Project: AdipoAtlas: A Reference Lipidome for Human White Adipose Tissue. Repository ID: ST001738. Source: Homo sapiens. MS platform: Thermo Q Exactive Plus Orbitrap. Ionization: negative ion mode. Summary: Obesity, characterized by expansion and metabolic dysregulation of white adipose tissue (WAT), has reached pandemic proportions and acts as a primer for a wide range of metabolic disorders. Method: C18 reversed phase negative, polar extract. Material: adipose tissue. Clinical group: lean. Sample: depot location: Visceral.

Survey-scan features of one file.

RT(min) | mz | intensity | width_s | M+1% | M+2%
27.48 | 379.922 | 1.1e5 | 25 | - | -
27.48 | 666.842 | 1.1e5 | 6 | - | -
27.48 | 594.854 | 8.6e4 | 7 | - | -
27.48 | 583.884 | 7.7e4 | 22 | - | -
27.48 | 264.934 | 7.5e4 | 6 | - | -
27.48 | 798.818 | 4.2e4 | 5 | - | -
27.48 | 382.911 | 4.0e4 | 8 | - | -
27.48 | 832.836 | 4.0e4 | 4 | - | -
27.48 | 314.924 | 3.9e4 | 7 | - | -
27.49 | 186.929 | 2.2e5 | 7 | - | -
27.49 | 322.904 | 2.0e5 | 65 | - | -
27.49 | 352.912 | 1.3e5 | 165 | - | -
27.49 | 295.954 | 1.2e5 | 5 | 32 | -
27.49 | 734.830 | 8.3e4 | 5 | - | -
27.49 | 284.925 | 7.1e4 | 155 | - | -
27.49 | 379.931 | 4.4e4 | 8 | - | -
27.49 | 311.944 | 4.2e4 | 8 | - | -
27.49 | 860.787 | 4.0e4 | 5 | - | -
27.50 | 294.953 | 1.1e6 | 6 | 2 | 14
27.50 | 159.979 | 5.0e5 | 6 | 13 | -
27.50 | 114.989 | 3.5e5 | 5 | 13 | 17
27.50 | 130.984 | 3.0e5 | 6 | 16 | 13
27.50 | 254.917 | 2.5e5 | 9 | - | -
27.50 | 231.932 | 2.5e5 | 488 | - | -
27.50 | 227.967 | 2.4e5 | 6 | - | -
27.50 | 628.874 | 1.5e5 | 4 | 18 | -
27.50 | 164.947 | 1.1e5 | 4 | - | -
27.50 | 216.937 | 9.1e4 | 26 | - | -
27.50 | 780.826 | 8.2e4 | 6 | - | -
27.50 | 128.960 | 8.0e4 | 5 | - | -
27.50 | 724.813 | 6.4e4 | 4 | - | -
27.50 | 848.814 | 6.2e4 | 4 | - | -
27.50 | 792.801 | 5.2e4 | 4 | - | -
27.50 | 365.771 | 4.4e4 | 5 | - | -
27.50 | 764.849 | 4.4e4 | 5 | - | -
27.50 | 544.909 | 4.1e4 | 2 | - | -
27.51 | 138.860 | 4.1e5 | 5 | - | -
27.51 | 175.959 | 3.6e5 | 5 | - | -
27.51 | 560.886 | 2.0e5 | 5 | 19 | -
27.51 | 368.890 | 1.9e5 | 125 | - | -
27.51 | 249.978 | 1.8e5 | 8 | - | -
27.51 | 520.850 | 1.2e5 | 5 | - | -
27.51 | 394.892 | 1.2e5 | 4 | - | -
27.51 | 696.861 | 1.1e5 | 4 | - | -
27.51 | 462.880 | 1.1e5 | 6 | - | -
27.51 | 588.837 | 1.1e5 | 4 | - | -
27.51 | 363.774 | 8.5e4 | 4 | - | -
27.51 | 408.934 | 7.7e4 | 4 | - | -
27.51 | 656.825 | 7.7e4 | 4 | - | -
27.51 | 361.776 | 6.1e4 | 5 | - | -
27.51 | 728.813 | 5.6e4 | 3 | - | -
27.51 | 367.907 | 5.1e4 | 7 | - | -
27.51 | 368.897 | 4.4e4 | 4 | - | -
27.51 | 225.897 | 4.2e4 | 7 | - | -
27.51 | 243.956 | 4.2e4 | 4 | - | -
27.51 | 223.799 | 4.0e4 | 9 | - | -
27.51 | 380.923 | 4.0e4 | 68 | - | -
27.51 | 164.935 | 3.9e4 | 6 | - | -
27.51 | 786.783 | 3.9e4 | 3 | - | -
27.52 | 576.864 | 6.2e5 | 4 | 9 | -
27.52 | 136.862 | 4.3e5 | 22 | - | -
27.52 | 644.851 | 3.9e5 | 3 | 12 | -
27.52 | 424.912 | 3.7e5 | 4 | 13 | 16
27.52 | 142.897 | 2.9e5 | 3 | - | -
27.52 | 492.899 | 2.3e5 | 4 | 19 | 14
27.52 | 384.875 | 2.0e5 | 4 | - | -
27.52 | 712.839 | 1.9e5 | 5 | 14 | -
27.52 | 452.862 | 1.2e5 | 5 | - | -
27.52 | 592.838 | 1.0e5 | 4 | - | -
27.52 | 148.950 | 8.6e4 | 168 | - | -
27.52 | 660.826 | 7.3e4 | 4 | - | -
27.52 | 718.796 | 7.3e4 | 2 | - | -
27.52 | 175.969 | 6.7e4 | 5 | - | -
27.52 | 842.796 | 5.8e4 | 3 | - | -
27.52 | 259.934 | 5.3e4 | 4 | - | -
27.52 | 566.834 | 5.3e4 | 4 | - | -
27.52 | 239.949 | 5.0e4 | 4 | - | -
27.52 | 221.801 | 4.8e4 | 5 | - | -
27.52 | 702.811 | 4.5e4 | 4 | - | -
27.52 | 498.856 | 4.5e4 | 3 | - | -
27.52 | 758.832 | 4.1e4 | 4 | - | -
27.52 | 326.905 | 3.9e4 | 7 | - | -
27.52 | 634.822 | 3.9e4 | 13 | - | -
27.53 | 508.876 | 1.0e6 | 4 | 10 | -
27.53 | 236.759 | 8.8e5 | 5 | - | -
27.53 | 196.805 | 8.2e5 | 2 | - | -
27.53 | 316.887 | 2.4e5 | 4 | - | -
27.53 | 706.822 | 2.3e5 | 4 | 20 | -
27.53 | 164.842 | 2.0e5 | 2 | - | -
27.53 | 582.820 | 1.9e5 | 3 | - | -
27.53 | 238.757 | 1.6e5 | 5 | - | -
27.53 | 622.857 | 1.4e5 | 4 | 22 | -
27.53 | 712.779 | 1.3e5 | 3 | - | -
27.53 | 774.809 | 1.2e5 | 3 | - | -
27.53 | 650.808 | 1.1e5 | 3 | - | -
27.53 | 498.848 | 8.1e4 | 4 | - | -
27.53 | 690.844 | 8.1e4 | 3 | - | -
27.53 | 246.936 | 7.7e4 | 6 | - | -
27.53 | 430.860 | 7.5e4 | 4 | - | -
27.53 | 780.766 | 6.3e4 | 3 | - | -
27.53 | 910.724 | 6.2e4 | 3 | - | -
27.53 | 430.868 | 4.8e4 | 4 | - | -
27.53 | 362.880 | 4.7e4 | 5 | - | -
27.53 | 752.815 | 4.6e4 | 3 | - | -
27.53 | 164.929 | 4.5e4 | 8 | - | -
27.54 | 638.835 | 6.0e5 | 5 | 12 | -
27.54 | 356.924 | 4.2e5 | 5 | 11 | 16
27.54 | 272.959 | 4.0e5 | 4 | 25 | 30
27.54 | 554.869 | 2.4e5 | 4 | 22 | -
27.54 | 514.833 | 1.8e5 | 4 | - | -
27.54 | 174.952 | 1.6e5 | 6 | - | -
27.54 | 524.850 | 1.3e5 | 3 | - | -
27.54 | 278.908 | 1.2e5 | 4 | - | -
27.54 | 836.780 | 8.4e4 | 5 | - | -
27.54 | 444.882 | 7.2e4 | 5 | - | -
27.54 | 166.924 | 6.5e4 | 11 | - | -
27.54 | 842.736 | 6.0e4 | 5 | - | -
27.54 | 904.767 | 5.2e4 | 3 | - | -
27.54 | 722.796 | 4.6e4 | 4 | - | -
27.54 | 256.874 | 3.9e4 | 5 | - | -
27.55 | 486.882 | 3.2e5 | 5 | 16 | 16
27.55 | 248.900 | 3.2e5 | 11 | - | -
27.55 | 446.845 | 2.3e5 | 5 | - | -
27.55 | 289.937 | 2.1e5 | 6 | 29 | -
27.55 | 644.791 | 2.1e5 | 4 | - | -
27.55 | 456.863 | 1.2e5 | 6 | - | -
27.55 | 654.809 | 9.4e4 | 5 | - | -
27.55 | 684.827 | 8.9e4 | 5 | - | -
27.55 | 418.858 | 6.8e4 | 6 | - | -
27.55 | 334.893 | 6.2e4 | 5 | - | -
27.55 | 972.694 | 6.2e4 | 3 | - | -
27.55 | 560.827 | 6.1e4 | 4 | - | -
27.55 | 402.917 | 5.7e4 | 4 | - | -
27.55 | 362.873 | 5.5e4 | 6 | - | -
27.55 | 492.839 | 5.4e4 | 4 | - | -
27.55 | 292.930 | 5.0e4 | 4 | - | -
27.55 | 218.982 | 4.9e4 | 8 | - | -
27.55 | 304.904 | 4.7e4 | 4 | - | -
27.55 | 966.737 | 4.6e4 | 3 | - | -
27.55 | 280.905 | 4.4e4 | 4 | - | -
27.55 | 690.782 | 4.3e4 | 4 | - | -
27.55 | 560.817 | 4.3e4 | 4 | - | -
27.55 | 592.778 | 4.0e4 | 4 | - | -
27.55 | 570.847 | 1.2e6 | 6 | 13 | -
27.55 | 700.805 | 5.3e5 | 6 | 14 | -
27.55 | 332.660 | 4.0e5 | 6 | - | -
27.55 | 330.663 | 3.7e5 | 6 | - | -
27.55 | 378.858 | 3.5e5 | 9 | - | -
27.55 | 418.895 | 3.3e5 | 8 | 14 | 15
27.55 | 576.803 | 3.2e5 | 6 | 9 | -
27.55 | 294.885 | 2.3e5 | 8 | - | -
27.55 | 768.792 | 2.1e5 | 5 | - | -
27.55 | 144.895 | 2.0e5 | 52 | - | -
27.55 | 616.840 | 1.7e5 | 5 | 21 | 16
27.55 | 586.821 | 1.4e5 | 6 | - | -
27.55 | 336.655 | 1.0e5 | 4 | - | -
27.55 | 633.821 | 1.0e5 | 8 | - | -
27.55 | 189.838 | 8.5e4 | 3 | - | -
27.55 | 904.706 | 6.8e4 | 7 | - | -
27.55 | 305.927 | 6.8e4 | 5 | - | -
27.55 | 424.851 | 5.7e4 | 5 | - | -
27.55 | 716.779 | 5.1e4 | 7 | - | -
27.55 | 324.882 | 5.0e4 | 9 | - | -
27.55 | 616.804 | 4.8e4 | 7 | - | -
27.55 | 1034.664 | 4.7e4 | 8 | - | -
27.55 | 704.798 | 4.4e4 | 6 | - | -
27.55 | 140.898 | 4.3e4 | 8 | - | -
27.55 | 384.814 | 4.3e4 | 7 | - | -
27.55 | 452.802 | 4.2e4 | 3 | - | -
27.55 | 734.798 | 4.1e4 | 3 | - | -
27.55 | 814.785 | 4.1e4 | 4 | - | -
27.56 | 100.904 | 9.0e5 | 40 | - | -
27.56 | 189.008 | 4.4e5 | 5 | - | -
27.56 | 508.816 | 3.4e5 | 9 | - | -
27.56 | 202.799 | 2.6e5 | 13 | - | -
27.56 | 706.761 | 2.1e5 | 6 | - | -
27.56 | 334.658 | 2.0e5 | 6 | - | -
27.56 | 174.952 | 1.7e5 | 4 | - | -
27.56 | 328.665 | 1.7e5 | 7 | - | -
27.56 | 174.960 | 1.6e5 | 10 | - | -
27.56 | 774.749 | 1.3e5 | 5 | - | -
27.56 | 898.750 | 1.3e5 | 3 | - | -
27.56 | 376.894 | 1.0e5 | 8 | - | -
27.56 | 574.840 | 9.2e4 | 4 | - | -
27.56 | 746.798 | 6.8e4 | 6 | - | -
27.56 | 514.772 | 6.0e4 | 9 | - | -
27.56 | 582.760 | 5.1e4 | 6 | - | -
27.56 | 294.893 | 4.7e4 | 9 | - | -
27.56 | 302.694 | 4.2e4 | 14 | - | -
27.57 | 102.902 | 6.0e5 | 31 | - | -
27.57 | 206.973 | 5.7e5 | 5 | - | -
27.57 | 242.793 | 5.4e5 | 17 | - | -
27.57 | 142.897 | 4.5e5 | 7 | - | -
27.57 | 340.691 | 2.2e5 | 27 | - | -
27.57 | 830.763 | 2.0e5 | 7 | 19 | -
27.57 | 321.904 | 1.4e5 | 9 | - | -
27.57 | 836.719 | 1.1e5 | 7 | - | -
27.57 | 246.788 | 8.9e4 | 11 | - | -
27.57 | 296.882 | 6.3e4 | 7 | - | -
27.58 | 200.801 | 1.3e6 | 14 | - | -
